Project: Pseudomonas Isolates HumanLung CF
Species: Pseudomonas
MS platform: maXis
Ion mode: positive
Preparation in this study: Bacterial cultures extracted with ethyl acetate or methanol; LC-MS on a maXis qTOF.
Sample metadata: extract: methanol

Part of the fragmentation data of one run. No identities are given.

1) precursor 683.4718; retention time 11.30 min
mz	Abund
226.953	4791
262.115	3541
504.952	3680
507.311	4166
543.015	3889
547.473	10000
597.323	3611
618.892	3889
639.433	4027
650.427	3611
666.206	3541
679.603	3541
680.443	5070
681.452	4373

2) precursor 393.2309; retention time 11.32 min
mz	Abund
104.044	4015
134.094	10000
170.931	3485
189.915	4771
226.956	3710
228.951	4317
240.136	3561
251.035	3710
289.029	4317
322.259	3561
323.063	4393
344.680	4695
351.003	3863
391.064	3485

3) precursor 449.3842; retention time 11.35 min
mz	Abund
166.910	6160
187.140	6858
209.124	5695
239.144	5811
243.971	5928
255.156	5465
278.797	5928
290.315	5349
293.095	6277
381.297	10000
382.743	5928
383.955	7091
446.313	7207
447.282	8022

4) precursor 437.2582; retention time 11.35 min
mz	Abund
129.972	6163
173.074	6577
179.949	6851
183.174	6029
219.778	5889
221.113	6029
240.163	6029
285.115	6577
353.845	5889
371.158	9452
401.248	6163
404.251	6438
434.308	8769
435.185	10000

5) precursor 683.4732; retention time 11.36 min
mz	Abund
135.004	3289
155.070	3093
209.043	3224
226.947	5131
311.299	3157
371.155	3685
420.880	3554
477.039	3224
547.396	4277
547.472	10000
583.407	4079
613.339	4475
680.466	4671
681.542	3816

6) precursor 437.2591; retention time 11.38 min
mz	Abund
101.854	6449
146.894	7419
149.022	9034
150.126	9835
184.796	5966
217.117	8869
226.953	7419
235.112	7258
273.860	6610
286.168	7258
301.205	7742
432.437	6288
435.197	10000
435.479	6288

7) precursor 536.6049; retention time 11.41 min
mz	Abund
135.005	4799
184.217	5601
197.973	4500
226.952	6500
240.086	4899
245.088	4500
265.963	10000
269.969	4799
284.292	5899
291.188	4601
345.124	4799
458.950	6198
469.328	6299
508.549	4799

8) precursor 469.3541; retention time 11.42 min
mz	Abund
129.988	1206
226.950	1876
265.964	1768
283.163	1259
315.103	1581
317.009	1259
383.153	1474
427.206	1206
432.875	1447
438.286	1233
467.101	10000
467.238	1634
467.295	1313
467.377	1206

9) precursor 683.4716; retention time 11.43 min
mz	Abund
72.033	6212
227.013	7685
336.978	5788
347.100	5581
365.744	6423
557.389	6108
613.334	10000
617.505	7369
637.779	5581
641.437	6631
668.643	5896
679.589	7054
681.520	6527
681.564	6423

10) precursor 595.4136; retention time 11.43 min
mz	Abund
171.065	4148
226.948	4310
272.160	4636
325.205	4148
328.190	4636
507.284	3822
525.282	10000
548.286	3904
550.585	6343
551.591	4798
592.383	4473
593.275	3822
593.382	5852
593.459	3985

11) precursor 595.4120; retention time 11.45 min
mz	Abund
310.910	3051
461.259	3051
481.085	3247
510.270	3376
525.284	10000
526.289	6753
530.469	3765
535.222	2987
547.266	3051
550.588	4284
577.364	3051
592.383	5000
593.481	4284
593.665	3116

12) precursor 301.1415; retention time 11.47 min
mz	Abund
60.036	6565
133.088	6565
146.101	5781
162.998	10000
166.014	6252
173.079	7342
195.127	6252
232.095	6096
239.171	7814
249.819	6096
279.725	6096
285.178	9063
299.063	5940
299.144	9535

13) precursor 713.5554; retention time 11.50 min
mz	Abund
152.067	2681
226.953	4303
271.078	4693
377.085	2627
496.315	2962
498.921	2906
575.502	4024
577.519	4581
645.378	3128
709.585	2627
710.461	9050
711.248	2681
711.432	10000
711.560	3631

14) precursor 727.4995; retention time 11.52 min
mz	Abund
158.965	6201
226.950	4011
311.300	2760
473.921	2551
581.383	2604
585.487	3124
589.517	10000
685.440	7710
686.451	3802
687.426	3905
702.445	2500
723.505	3282
725.443	4792
725.537	2449

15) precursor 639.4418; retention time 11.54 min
mz	Abund
163.049	4244
191.025	4435
247.736	4528
265.976	4435
266.973	4907
283.207	4341
441.315	4907
485.306	5093
500.411	4622
504.421	5943
569.316	10000
570.310	5000
637.302	4341
637.393	6130

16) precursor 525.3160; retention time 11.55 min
mz	Abund
108.080	3706
188.105	2943
325.061	4001
350.698	3296
364.216	3355
376.777	2766
377.747	3061
382.328	2648
390.765	3061
412.324	2943
441.725	3120
483.331	2648
522.598	10000
523.567	2884

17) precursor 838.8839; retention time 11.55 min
mz	Abund
158.962	1918
226.951	10000
265.964	1272
362.919	2739
364.889	1526
430.914	4463
437.287	1292
498.902	1487
566.890	4089
634.873	1311
702.867	2388
772.477	1545
774.493	1155
776.510	1233

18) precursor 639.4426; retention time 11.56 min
mz	Abund
108.080	6583
122.095	6327
193.115	6834
312.300	6834
313.293	7084
362.922	9112
379.923	5948
413.204	6452
504.965	9869
536.654	7084
584.051	7084
636.939	6073
637.387	10000
637.442	8098

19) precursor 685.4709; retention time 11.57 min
mz	Abund
156.135	763
226.951	1026
420.223	735
447.324	680
461.036	680
506.853	693
547.467	2746
615.486	1332
643.423	735
657.774	707
682.374	735
682.612	693
683.433	10000
683.634	707

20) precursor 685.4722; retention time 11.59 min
mz	Abund
135.118	432
137.133	441
158.958	475
209.043	475
306.205	458
430.914	441
459.303	500
547.472	1313
617.508	933
670.592	517
673.925	492
681.454	568
683.431	10000
683.650	517

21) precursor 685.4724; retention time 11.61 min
mz	Abund
148.111	507
226.950	747
239.119	516
455.376	599
465.284	525
516.335	544
547.466	913
548.469	701
557.055	507
615.503	1199
617.495	636
673.596	572
682.545	507
683.434	10000

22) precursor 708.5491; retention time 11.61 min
mz	Abund
439.203	2522
440.205	1194
495.264	10000
496.269	2908
497.273	953
551.327	7080
552.328	1846
565.521	1339
607.391	2522
608.388	2026
639.386	905
663.452	8491
664.459	4294
665.451	1061

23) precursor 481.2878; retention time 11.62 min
mz	Abund
135.003	4350
283.176	4444
285.952	4256
289.181	3794
312.305	4350
331.094	4350
398.460	3888
422.118	4350
441.299	10000
442.080	4722
442.308	5924
478.174	4722
478.280	4722
479.371	6480

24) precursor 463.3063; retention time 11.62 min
mz	Abund
62.960	4159
69.050	5521
158.958	6157
217.146	4159
226.953	3680
226.974	4159
388.236	4560
394.204	4638
395.186	4078
405.220	4560
419.309	10000
424.291	3758
428.239	4078
461.281	3758

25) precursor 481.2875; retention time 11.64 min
mz	Abund
129.069	3355
144.076	4128
149.026	3096
162.854	3291
228.217	3548
298.258	3483
304.993	3355
342.925	3096
351.153	3096
441.296	10000
442.302	9810
479.258	4967
479.300	3548
479.362	5161

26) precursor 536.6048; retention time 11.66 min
mz	Abund
60.036	1362
265.961	4955
271.124	1517
284.295	10000
285.294	2631
349.748	1424
361.242	1486
362.926	1548
475.043	1424
520.081	1703
529.882	1517
534.337	1765
534.463	1486
534.833	1486

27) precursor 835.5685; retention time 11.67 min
mz	Abund
159.025	553
173.078	10000
174.078	825
226.954	3359
362.927	2515
430.910	689
498.899	709
566.886	1738
634.875	651
702.869	922
771.475	777
772.468	612
833.471	641
833.588	573

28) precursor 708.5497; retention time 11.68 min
mz	Abund
383.138	744
439.201	1831
440.209	337
495.265	10000
496.267	2759
497.271	641
551.326	4429
552.329	2484
607.390	1741
608.391	680
663.452	6343
664.455	3909
665.458	726

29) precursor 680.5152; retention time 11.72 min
mz	Abund
439.200	2930
440.201	1725
495.265	9668
496.267	3030
551.326	4299
552.330	1493
553.331	808
607.390	895
608.393	729
663.452	10000
664.457	5239
665.452	1118
677.582	1349
678.584	1342

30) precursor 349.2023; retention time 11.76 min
mz	Abund
127.947	6409
142.124	5627
142.937	7190
218.171	6095
225.744	6250
233.847	7032
282.153	10000
291.143	5468
294.879	7972
296.049	5782
331.271	5627
333.150	7659
336.335	7500
347.160	5940

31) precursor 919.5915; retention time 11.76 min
mz	Abund
257.099	10000
257.185	396
258.102	881
258.146	1013
259.081	438
259.102	480
260.163	5303
261.130	1704
261.169	586
686.436	327
853.703	348
915.597	327
917.613	602
917.749	454

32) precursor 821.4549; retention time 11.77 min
mz	Abund
156.115	840
157.171	812
162.127	1364
165.144	785
226.953	950
545.465	799
685.435	10000
686.441	3113
687.438	1501
726.467	950
817.620	1116
818.604	2534
819.211	785
819.543	744

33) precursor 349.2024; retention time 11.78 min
mz	Abund
114.088	3121
160.131	2960
211.034	3121
216.919	2801
274.216	3361
296.865	4159
299.969	4480
311.122	3121
346.790	3679
347.161	10000
347.216	2960

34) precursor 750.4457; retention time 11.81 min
mz	Abund
495.264	1170
663.454	936
664.490	632
683.453	554
685.436	7197
685.532	749
686.442	2177
693.357	632
694.355	601
695.341	834
709.382	10000
710.384	3486
711.383	5552
712.383	2122

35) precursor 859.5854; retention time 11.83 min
mz	Abund
193.176	2061
201.076	10000
201.107	2633
226.953	2175
243.946	2137
430.903	3472
446.896	3321
490.311	2251
498.904	2137
554.359	2137
648.425	2214
685.438	6944
686.435	2251
788.529	2786

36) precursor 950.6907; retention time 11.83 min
mz	Abund
131.072	862
158.963	862
204.094	890
285.089	1085
285.131	1057
286.179	10000
287.073	1864
287.109	1669
287.184	1085
288.196	9888
289.199	1196
685.443	1599
879.749	974
880.721	890

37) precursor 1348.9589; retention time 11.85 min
mz	Abund
129.993	587
430.913	1049
560.155	712
664.458	637
685.438	10000
686.110	562
686.436	5742
687.448	1311
688.440	562
737.890	562
902.999	674
953.150	549
1178.861	549
1306.827	737

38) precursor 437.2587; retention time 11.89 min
mz	Abund
129.988	7402
178.992	9002
300.961	5402
303.064	9200
303.746	7600
332.098	7600
349.053	10000
368.249	8202
434.753	8000
435.226	9002
435.281	10000

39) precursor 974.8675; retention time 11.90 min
mz	Abund
226.949	4990
309.132	4690
312.194	1777
313.213	4390
314.211	3982
315.105	10000
315.177	1649
315.226	8096
316.227	2399
320.872	1456
362.927	4026
685.438	1991
686.449	1692
838.824	1799

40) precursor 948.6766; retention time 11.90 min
mz	Abund
226.950	1884
248.956	774
270.981	851
285.057	916
285.096	813
286.181	8657
287.182	1600
288.196	10000
289.201	2142
290.202	916
430.912	916
685.433	813
686.444	1187
878.731	800

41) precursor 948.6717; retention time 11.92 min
mz	Abund
158.961	819
226.956	1290
265.959	1129
270.974	1005
285.199	1166
286.180	10000
287.083	1848
287.110	2295
287.182	2842
288.195	8389
288.288	1476
289.199	4827
809.867	806
879.721	906

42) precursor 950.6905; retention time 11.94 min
mz	Abund
226.949	1023
265.962	1009
285.131	1887
286.148	1052
286.181	6958
287.078	1023
287.106	1614
287.181	2133
288.195	10000
288.291	1124
289.197	3789
686.457	951
880.779	1153
947.601	1326

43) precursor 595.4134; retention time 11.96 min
mz	Abund
123.938	6499
158.964	6832
218.977	9170
226.966	6499
320.220	8171
395.286	7002
430.916	8001
496.897	8504
523.290	7335
530.277	7832
548.319	7335
551.029	8504
587.406	10000
593.515	6832

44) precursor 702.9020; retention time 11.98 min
mz	Abund
158.965	2771
226.952	2236
294.953	956
362.928	1814
430.913	2695
439.207	1516
495.264	10000
498.900	1019
551.323	6855
563.510	1155
564.499	919
566.894	1404
607.385	3018
663.453	6050

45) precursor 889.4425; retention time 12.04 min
mz	Abund
90.974	998
135.005	1036
158.964	4780
226.951	10000
227.090	5737
229.072	998
229.141	2207
230.142	1075
230.246	1132
231.083	1190
231.172	959
233.136	1036
685.434	1516
708.897	1152

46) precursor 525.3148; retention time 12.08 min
mz	Abund
182.896	5000
197.975	5000
227.223	4890
256.958	5228
260.171	6821
288.190	5685
403.160	5456
417.186	6137
456.477	6137
511.374	5456
522.594	6137
523.295	5456
523.562	5342
523.597	10000

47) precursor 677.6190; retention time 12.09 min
mz	Abund
226.949	389
383.145	543
439.203	2532
440.206	572
495.266	8252
495.385	428
496.267	1677
551.328	4412
552.332	855
607.385	966
608.391	1221
663.453	10000
664.454	4094
665.458	803

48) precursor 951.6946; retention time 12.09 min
mz	Abund
226.953	1687
286.090	1461
286.179	9478
287.071	2347
287.181	3669
288.119	1478
288.195	10000
288.284	1843
289.115	1409
289.201	2905
294.931	1409
685.437	2469
879.753	1235
948.596	1826

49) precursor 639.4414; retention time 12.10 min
mz	Abund
102.923	7313
134.996	6564
145.145	6564
158.965	8508
159.969	7164
262.102	8508
414.318	8210
504.929	6718
571.328	7164
572.573	6718
575.519	7610
580.503	8359
625.896	7015
634.441	10000

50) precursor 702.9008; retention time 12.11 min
mz	Abund
158.964	2166
226.950	2448
362.925	1449
430.910	3445
439.201	2629
495.264	10000
496.264	1140
498.900	2433
551.324	6187
563.508	1140
564.502	942
607.393	2786
663.454	8296
685.438	1238

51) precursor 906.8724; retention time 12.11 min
mz	Abund
158.960	1725
226.950	3345
241.174	1447
243.119	3501
244.259	1219
245.099	10000
245.186	1689
247.109	1934
362.932	1638
702.858	2405
770.839	1742
903.561	3640
903.745	1567
904.563	2195

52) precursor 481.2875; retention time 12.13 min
mz	Abund
135.005	6101
197.975	5712
291.234	4674
321.323	4674
376.240	4806
396.143	5323
419.224	5455
441.239	5194
441.293	10000
448.166	5066
478.317	4806
478.778	5323
479.283	8313
479.392	5194

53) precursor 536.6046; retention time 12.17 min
mz	Abund
129.985	2260
130.126	1184
158.153	1323
158.965	1598
170.830	1653
226.833	1846
265.964	3140
266.971	2369
284.297	10000
285.296	2121
287.296	1267
354.380	1323
382.467	1294
531.983	1240

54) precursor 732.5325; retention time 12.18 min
mz	Abund
226.952	1119
495.264	3123
496.265	1908
551.333	1249
552.327	989
589.521	997
607.393	859
663.450	3938
686.443	1614
687.441	10000
688.446	4128
689.446	1492
728.453	1344
730.533	997

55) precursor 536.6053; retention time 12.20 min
mz	Abund
226.947	3736
265.965	2733
266.973	1847
267.962	1727
284.298	10000
285.297	3174
294.931	1767
294.965	1969
312.290	2049
368.395	1767
446.395	1808
466.500	1808
476.401	1727
514.073	1969

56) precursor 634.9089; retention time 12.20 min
mz	Abund
90.990	2297
158.964	3604
160.970	2162
226.950	9414
247.198	2028
362.923	10000
428.943	2478
430.913	8379
431.917	2343
497.988	2072
498.897	2927
553.989	2793
602.466	2072
618.423	2028

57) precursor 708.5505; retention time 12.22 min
mz	Abund
383.143	328
439.204	2032
440.204	590
495.268	9083
496.270	2702
497.272	554
551.329	4178
552.331	1336
553.335	287
607.391	1559
608.396	629
663.455	10000
664.458	4782
665.460	901

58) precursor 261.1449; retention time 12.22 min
mz	Abund
102.981	2884
138.126	2761
148.070	2884
157.965	3130
175.063	10000
176.071	4110
188.066	3376
188.941	3315
193.776	2884
196.102	3315
223.270	2884
252.232	3069
259.117	8281
259.157	2823

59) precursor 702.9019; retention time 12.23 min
mz	Abund
158.964	2087
226.951	3765
362.926	1777
383.143	1326
430.914	5078
439.202	4780
495.267	10000
551.329	5474
563.504	1255
566.181	861
566.898	1086
607.386	2102
663.458	9448
664.462	1058

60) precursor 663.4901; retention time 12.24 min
mz	Abund
226.951	496
327.076	848
383.139	2342
439.203	7340
440.206	3398
441.209	509
495.266	10000
496.267	5759
497.270	1031
551.325	2113
552.330	965
607.391	3983
608.396	2042
609.406	985
